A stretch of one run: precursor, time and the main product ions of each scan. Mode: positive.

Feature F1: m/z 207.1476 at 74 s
Mass: 91.054 103.055 107.048 115.053 116.054 117.057 118.064 118.094 119.066 120.080 127.053 130.064 131.074 132.045 132.080 133.083 140.049 142.062 143.072 144.078 145.080 146.060 146.100 147.062 148.038 149.106 155.055 159.091 160.092 163.029 163.057 170.060 178.047 187.005 188.070 190.124
Rel. Int.: 1744 459 626 4680 615 2695 8925 464 945 732 610 2203 828 962 4462 665 464 1113 5102 2898 481 9999 593 828 665 582 576 2411 861 649 498 1297 654 934 1330 1012

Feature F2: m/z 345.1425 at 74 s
Mass: 91.058 107.047 110.071 111.057 129.102 130.050 130.082 136.040 136.075 137.079 138.033 138.082 156.080 159.082 169.072 171.075 173.095 174.084 175.109 183.113 186.094 201.124 202.097 217.087 226.116 229.119 229.150 230.159 232.108 235.076 257.104 284.107 285.141 286.036 302.130 327.117
Rel. Int.: 1965 1211 1874 1383 2355 1246 1302 1371 9999 3120 1234 1200 1223 1223 1417 1188 1166 1211 1337 1897 1394 1622 1280 1462 1669 2389 1611 1726 1211 1268 1554 1817 1200 1360 1211 1783

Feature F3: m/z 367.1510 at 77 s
Mass: 110.071 114.061 120.080 128.106 129.106 130.072 132.097 136.075 144.081 146.062 156.079 157.061 159.117 160.075 166.086 168.081 170.058 175.117 180.078 182.062 184.076 185.082 188.069 188.090 190.119 202.084 203.092 204.097 212.066 230.080 231.116 249.151 258.113 281.012 281.146 285.166
Rel. Int.: 4987 4406 8974 3752 4663 3823 3891 6059 6923 5361 8090 4218 2937 3520 4055 3100 5336 7040 3635 6201 5546 3029 9159 4289 3332 3147 3332 3357 3357 9999 3217 2961 7436 3310 3122 2912

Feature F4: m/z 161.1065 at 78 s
Mass: 78.010 88.001 91.055 91.114 98.068 98.102 101.037 102.043 104.109 107.061 115.054 116.055 117.069 118.068 122.080 128.055 130.019 132.081 132.891 133.088 142.063 143.038 143.073 143.102 144.044 144.079 145.043 145.084 145.953 146.090 147.068 155.060 156.062 157.072
Rel. Int.: 416 390 449 442 351 384 358 351 449 423 2420 1197 1874 572 488 605 364 1106 345 410 416 371 5161 442 332 9999 345 2954 332 663 468 644 371 332

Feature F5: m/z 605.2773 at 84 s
Mass: 145.045 155.086 157.132 161.092 171.072 172.080 173.092 182.080 185.175 187.113 199.071 201.122 202.127 213.125 217.081 229.119 230.113 240.137 242.114 259.097 263.097 270.107 288.115 316.148 328.107 340.157 344.145 345.131 358.164 403.136 427.182 445.195 480.161 498.220 557.123 605.281
Rel. Int.: 1338 1765 1809 1265 1603 1323 1588 1573 1294 1456 2854 9999 2059 2191 2029 3691 1323 1853 2103 1294 1911 1529 2118 1676 1279 1279 1941 1647 1647 1647 2588 1750 1544 1780 1485 1427

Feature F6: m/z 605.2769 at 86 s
Mass: 129.101 134.048 136.076 143.070 145.097 147.079 156.100 161.092 173.094 189.084 199.070 201.124 201.156 203.985 204.094 216.091 217.084 227.142 229.117 231.095 242.113 244.129 255.139 256.093 270.107 271.117 288.114 310.148 344.144 358.159 427.180 445.196 470.229 471.208 498.245 516.218
Rel. Int.: 817 833 705 841 1162 1226 889 937 1675 1538 1506 9999 922 713 825 761 2291 697 2549 1186 1242 994 994 1066 1866 929 850 769 2612 945 1266 2228 825 705 978 809

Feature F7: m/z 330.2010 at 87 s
Mass: 110.072 116.070 126.114 129.102 132.106 135.093 136.075 143.113 144.078 152.078 153.100 154.084 157.072 160.044 169.102 170.063 171.112 173.087 182.080 184.038 185.037 185.058 187.108 187.149 212.066 213.096 219.083 229.154 230.160 240.102 241.114 266.103 270.133 271.097 282.178 297.193
Rel. Int.: 2527 3615 1852 2614 2898 2374 2048 2201 5317 2964 3552 2265 1938 2374 1982 2374 4423 2113 2287 4336 2636 1808 3530 2048 2243 1808 1982 9999 2614 2309 2179 2854 3137 1786 3332 2221

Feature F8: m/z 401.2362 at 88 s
Mass: 99.043 101.075 123.040 130.084 136.071 140.015 142.123 143.117 144.082 158.107 159.075 164.117 166.066 171.112 179.071 181.094 187.107 187.143 188.112 188.143 189.123 193.100 193.133 201.082 201.121 208.041 213.082 215.137 223.101 225.073 243.133 244.085 255.085 305.145 323.049 383.160
Rel. Int.: 560 704 709 586 1189 1039 890 1545 688 735 922 602 538 544 581 970 9999 5068 1385 645 533 618 586 560 693 533 997 1311 586 538 906 517 538 528 554 618

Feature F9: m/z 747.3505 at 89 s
Mass: 67.902 147.076 173.125 187.106 201.123 213.120 227.103 244.128 245.132 258.110 274.098 298.159 304.120 316.152 317.154 327.159 331.127 345.173 351.055 355.121 355.160 357.201 358.194 372.183 385.170 396.179 403.182 414.212 440.219 460.142 468.193 486.216 487.240 504.230 713.336 747.342
Rel. Int.: 568 1338 1070 535 1260 1051 705 9999 2851 581 542 581 548 1677 659 503 535 555 503 1051 875 581 548 620 698 607 763 555 724 555 561 1794 574 509 620 790

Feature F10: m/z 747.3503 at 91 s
Mass: 131.034 147.076 171.080 173.126 187.073 187.105 201.122 213.123 227.098 244.128 244.178 245.131 246.134 253.160 258.107 268.084 274.075 286.104 298.155 316.151 345.177 354.164 371.187 372.175 385.153 396.189 426.186 439.132 459.215 468.200 477.240 486.216 530.207 581.581 711.341 747.355
Rel. Int.: 409 1198 404 788 469 384 1233 434 389 9999 384 1533 489 444 429 389 374 893 419 749 704 439 574 399 584 574 374 419 394 694 514 644 499 379 494 794

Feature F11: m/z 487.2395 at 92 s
Mass: 102.057 129.068 137.060 141.062 143.077 143.118 156.074 170.116 171.049 173.092 173.132 187.063 187.109 193.133 195.077 198.124 210.089 213.091 214.156 215.139 216.095 216.149 228.083 229.150 239.121 241.142 243.134 245.067 245.111 246.115 247.052 247.122 259.126 286.070 298.135 368.171
Rel. Int.: 693 673 699 1197 814 1217 780 928 807 646 551 746 626 565 820 982 746 551 666 1957 733 652 673 780 820 578 720 659 9999 995 578 793 612 632 726 578

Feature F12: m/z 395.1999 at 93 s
Mass: 98.058 110.072 116.068 119.050 120.081 136.040 136.075 138.082 146.058 150.090 154.088 166.087 179.053 180.102 181.060 185.055 187.143 191.082 196.058 198.111 207.110 211.141 213.133 215.137 216.122 230.140 233.148 234.131 257.149 269.087 275.161 299.096 309.181 311.159 339.177 339.202
Rel. Int.: 3205 3130 6923 4714 8085 2761 9999 2136 2671 3850 2136 3056 2744 3003 2247 4179 4033 2744 2450 3369 3003 3003 2209 3039 6005 2247 6020 2375 2320 2450 2154 2284 5766 3003 2209 2173

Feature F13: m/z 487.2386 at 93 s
Mass: 105.067 129.064 143.115 148.059 158.076 169.095 169.133 170.119 171.081 173.129 181.100 183.111 187.069 187.107 188.067 188.115 197.130 198.085 199.104 202.119 215.136 216.139 219.115 224.092 225.048 229.152 240.131 242.075 243.130 245.112 246.116 250.154 265.124 282.137 396.176 401.224
Rel. Int.: 891 899 742 891 875 899 867 742 978 1308 812 781 734 1467 844 796 1064 788 883 694 2374 1285 749 670 662 804 812 654 1538 9999 828 962 686 654 742 891

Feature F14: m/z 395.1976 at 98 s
Mass: 103.052 107.049 116.070 120.081 121.086 126.054 128.105 129.098 130.085 133.103 136.075 146.061 150.091 182.077 185.052 188.069 198.113 199.113 208.091 211.141 216.070 216.124 219.147 233.150 239.141 250.117 251.106 257.157 261.087 273.130 275.157 283.166 309.151 309.182 310.181 317.131
Rel. Int.: 1598 1627 4646 9999 2456 1820 2558 1745 1671 1731 8964 4497 2868 1968 1908 1671 2012 1598 1789 1656 1835 2500 2514 5678 1671 2634 1745 1731 1716 2485 1656 1642 2263 2219 1642 2278

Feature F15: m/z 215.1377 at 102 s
Mass: 102.956 103.049 104.049 105.044 105.069 107.056 113.967 114.057 115.054 121.865 122.032 125.092 129.051 130.063 134.014 136.075 138.056 138.115 143.072 144.079 145.084 146.062 147.080 155.063 156.069 157.084 163.025 163.085 169.074 170.084 171.106 179.118 180.061 188.071 192.095 203.048
Rel. Int.: 749 600 1031 543 590 731 909 693 1115 609 619 656 581 543 628 543 628 553 1527 9999 1387 572 628 647 572 628 628 590 553 609 787 1097 562 628 600 609

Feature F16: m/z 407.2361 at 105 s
Mass: 110.072 118.079 120.080 141.065 153.067 158.059 159.095 159.116 160.083 164.108 166.091 168.105 171.070 176.074 187.086 187.107 194.115 196.133 199.071 201.121 212.127 224.035 230.134 231.143 245.186 247.107 259.162 275.104 277.124 278.148 293.112 302.155 323.194 324.200 371.222 389.224
Rel. Int.: 2622 2446 4299 2644 2229 2031 2229 2190 2505 5224 2248 2149 2169 2012 2091 2051 2998 2800 2268 1992 3925 2524 9999 2939 2485 2683 2761 2012 2130 2425 2959 2130 6962 3076 3432 2051

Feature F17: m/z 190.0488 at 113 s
Mass: 45.971 67.091 95.056 105.061 106.026 108.938 111.963 116.049 120.010 120.085 123.076 127.960 133.069 134.061 138.052 141.058 142.065 144.043 146.055 148.014 148.039 148.086 149.106 150.118 155.093 160.035 161.050 162.055 163.057 166.018 170.055 181.057 183.074 185.928 186.932 190.048
Rel. Int.: 1083 1203 1529 1495 1014 997 1203 6943 1151 1306 1065 1031 1100 1838 1168 1237 1014 5000 2646 1289 1838 1134 1237 1048 1134 1014 1255 9999 1598 1014 1117 1168 1100 1117 1134 1031

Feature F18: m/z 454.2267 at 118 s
Mass: 102.073 111.054 114.053 116.068 120.081 129.102 131.048 147.116 156.079 162.052 173.092 181.096 183.079 207.091 208.108 209.090 213.121 213.158 214.125 219.131 223.072 230.041 231.120 244.124 250.047 264.019 264.112 282.027 283.026 306.178 323.176 326.178 334.114 356.146 384.201 454.229
Rel. Int.: 1701 2005 1549 1577 2973 1231 1632 1355 1411 1452 1203 1867 1341 1770 1328 1355 9999 1604 3403 1618 1452 3237 1272 1341 1632 1992 1286 2434 1756 1521 1245 1300 1217 1521 1258 1604

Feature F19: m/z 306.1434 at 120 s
Mass: 90.105 120.079 122.086 129.063 129.099 130.066 138.061 144.079 146.060 154.064 157.077 158.086 159.094 160.097 162.019 162.054 170.058 173.124 175.123 182.085 188.070 189.073 201.128 205.093 208.012 208.048 215.990 217.096 217.993 219.970 220.024 229.112 235.807 235.999 245.095 262.117
Rel. Int.: 1121 1815 1068 1295 1095 1789 1148 2230 5742 1589 1228 2282 2363 1121 1549 1482 1495 1349 2269 1081 9999 2055 1095 1535 1695 1188 1376 1322 1322 1202 1322 1295 1161 1322 1828 2069

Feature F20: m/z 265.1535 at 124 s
Mass: 91.055 103.054 104.054 110.068 116.070 120.080 126.946 130.061 131.069 134.069 139.030 146.058 147.070 148.038 148.852 151.086 152.071 162.057 162.100 163.109 165.099 166.085 173.059 175.028 190.018 195.077 202.103 207.078 218.063 220.128 220.890 232.092 236.006 241.092 248.188 255.153
Rel. Int.: 888 3217 1248 1326 3127 9999 862 1493 888 1004 901 1930 1274 901 862 1274 888 2510 1184 914 1197 1197 1235 939 1338 978 978 978 914 1390 1210 1055 1210 901 888 875

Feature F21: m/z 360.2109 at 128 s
Mass: 102.054 116.069 128.108 129.064 129.099 132.103 132.886 137.022 138.091 148.086 152.109 155.117 159.093 162.054 164.046 169.138 170.116 174.130 182.126 183.113 184.112 185.105 196.066 197.127 198.130 202.126 215.138 216.139 225.000 229.154 232.167 243.131 245.084 245.129 269.097 358.179
Rel. Int.: 1461 2334 1048 2013 1094 892 864 928 992 1048 983 1507 1471 1158 1167 919 3198 965 1994 1315 1204 937 1001 7280 1278 1112 9999 1948 864 1204 956 1260 956 864 1001 956

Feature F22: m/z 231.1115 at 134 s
Mass: 105.054 109.102 115.055 115.087 116.061 117.059 118.062 129.070 130.065 131.066 131.083 132.080 140.044 142.063 143.072 144.080 145.086 146.059 154.065 155.074 156.080 157.087 158.096 159.097 163.049 167.071 168.080 169.084 169.125 170.063 170.089 172.074 174.098 188.066 196.076 214.089
Rel. Int.: 329 342 446 399 494 775 961 463 2910 550 528 346 385 879 7504 2741 511 840 1520 823 2243 1290 9999 1832 385 1278 4477 1186 334 420 420 771 399 615 1147 619

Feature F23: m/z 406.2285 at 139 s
Mass: 110.069 122.058 127.034 128.102 129.102 130.087 132.080 135.077 136.076 148.068 164.107 165.106 165.137 168.101 182.088 185.164 196.136 199.068 199.103 210.116 212.129 213.126 226.155 227.103 230.138 231.137 244.141 245.113 277.192 320.163 323.196 337.186 353.202 354.207 371.219 389.226
Rel. Int.: 1326 1096 1078 1176 4455 1229 1583 1326 1176 1211 3147 1459 1485 1794 1361 1256 1450 1185 2536 1432 2121 1521 1609 2387 9999 1282 1088 4597 1344 1265 3960 1592 1388 1078 1459 1123

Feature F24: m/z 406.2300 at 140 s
Mass: 129.102 137.077 137.110 144.066 153.078 156.060 158.116 159.094 164.105 170.117 181.134 185.162 191.123 194.121 195.112 196.131 199.104 209.093 210.114 212.128 213.124 227.102 230.138 245.111 255.135 259.169 288.163 305.185 323.195 324.199 337.184 338.180 353.207 355.188 371.219 383.189
Rel. Int.: 3755 1191 1234 1478 1277 1670 1564 2351 4543 1202 1543 2414 1202 2744 1500 4201 2873 1415 1595 5053 1638 2181 8139 9999 1553 1787 1223 1202 7607 1234 1893 1564 2202 1575 3117 1457

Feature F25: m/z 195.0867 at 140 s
Mass: 85.866 100.993 107.049 107.076 108.083 108.962 110.028 110.071 111.054 117.060 120.080 123.043 123.066 124.069 126.966 132.074 133.050 134.067 135.045 135.063 135.132 136.051 136.107 138.065 139.002 139.065 140.070 141.025 151.099 164.013 166.137 169.079 178.029 185.078 190.040 195.090
Rel. Int.: 824 737 781 1084 1098 1315 911 1893 824 853 881 1806 1055 867 824 766 1026 751 1445 881 824 838 766 9999 881 1503 795 781 795 911 881 809 911 1401 1748 2934

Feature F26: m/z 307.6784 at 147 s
Mass: 110.071 120.078 121.073 123.045 124.051 124.082 125.051 129.101 133.076 139.034 140.079 154.047 156.042 156.099 157.016 158.059 164.080 167.042 170.085 175.117 179.080 182.993 184.004 185.012 197.090 200.138 204.109 205.077 218.052 253.094 257.075 258.141 262.117 264.170 275.127 292.166
Rel. Int.: 2861 2458 1520 1654 3918 2771 1654 2206 1908 3203 1625 1476 1476 1565 1476 1416 1848 1490 1669 2593 1401 2160 3054 9999 1416 1728 1743 1848 1699 1445 1371 1401 1416 2026 1639 3249

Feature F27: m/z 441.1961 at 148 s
Mass: 110.071 114.097 119.060 123.043 129.099 142.063 143.075 156.020 156.073 167.078 169.096 183.143 185.089 186.085 187.038 187.108 190.051 192.066 195.112 198.115 200.134 201.122 204.140 205.095 211.114 215.139 219.078 224.098 235.143 243.118 244.161 250.035 298.154 302.139 315.127 330.104
Rel. Int.: 3615 1981 2212 3039 2019 2096 1981 2212 2961 2654 2307 2096 3828 2135 2480 3576 1999 2212 2115 2173 2461 4152 1999 1961 2365 9999 2961 2038 2192 2135 2885 1961 2578 2903 1961 2500

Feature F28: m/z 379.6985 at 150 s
Mass: 114.091 120.083 129.100 130.067 136.075 142.083 149.070 155.082 155.117 157.132 159.092 171.085 171.108 173.125 183.084 187.123 197.128 201.123 204.089 212.107 214.075 216.089 217.091 218.100 221.096 221.160 230.101 235.130 240.085 242.109 246.096 258.100 273.119 286.091 287.096 315.128
Rel. Int.: 1717 1199 2622 1738 1961 1433 1219 2429 1920 2580 2032 1586 1393 1433 1626 1219 2114 1454 1575 1372 1301 9999 1647 3750 1362 1799 3039 1219 2307 1778 3476 1870 1565 2378 1209 1463

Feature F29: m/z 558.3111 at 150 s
Mass: 110.071 129.103 132.079 157.096 157.132 171.119 173.086 181.098 185.050 185.088 185.161 186.090 187.107 199.067 201.120 210.093 210.131 213.084 213.120 213.158 215.098 217.118 225.089 229.117 229.151 231.099 238.151 245.075 245.111 273.115 278.113 301.147 302.132 309.161 371.182 419.134
Rel. Int.: 2146 6908 2042 3437 2705 2042 2793 2634 2269 3088 5551 2512 9999 3386 2549 2112 2007 2461 2600 4624 2129 9911 2146 2898 2810 4067 1902 1954 3420 2793 2234 3210 3596 1902 2339 2251

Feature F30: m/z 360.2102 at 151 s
Mass: 102.053 116.069 120.051 120.081 121.063 122.070 123.042 129.066 129.100 132.102 136.079 138.064 138.091 141.066 144.077 155.115 156.079 156.102 157.134 158.096 164.104 166.063 170.117 183.111 187.106 194.117 196.146 197.126 198.128 201.123 215.139 216.145 231.168 235.083 278.091 342.201
Rel. Int.: 1999 1505 1252 1913 1097 1252 1252 1874 1407 3320 1534 1398 1368 1368 1039 1572 1009 1942 1378 1291 1795 1009 2203 2436 1029 1019 1922 7192 1126 4621 9999 1680 1758 1039 1000 1097

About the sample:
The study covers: Homo sapiens, Rattus norvegicus
MS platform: maXis
Preparation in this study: Stool extracts, C18 reversed-phase UHPLC, Bruker maXis Impact QTOF, positive polarity LC-MS/MS.
This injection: method: C18 RP-UHPLC, positive mode, Bruker maXis Impact; material: stool
Title: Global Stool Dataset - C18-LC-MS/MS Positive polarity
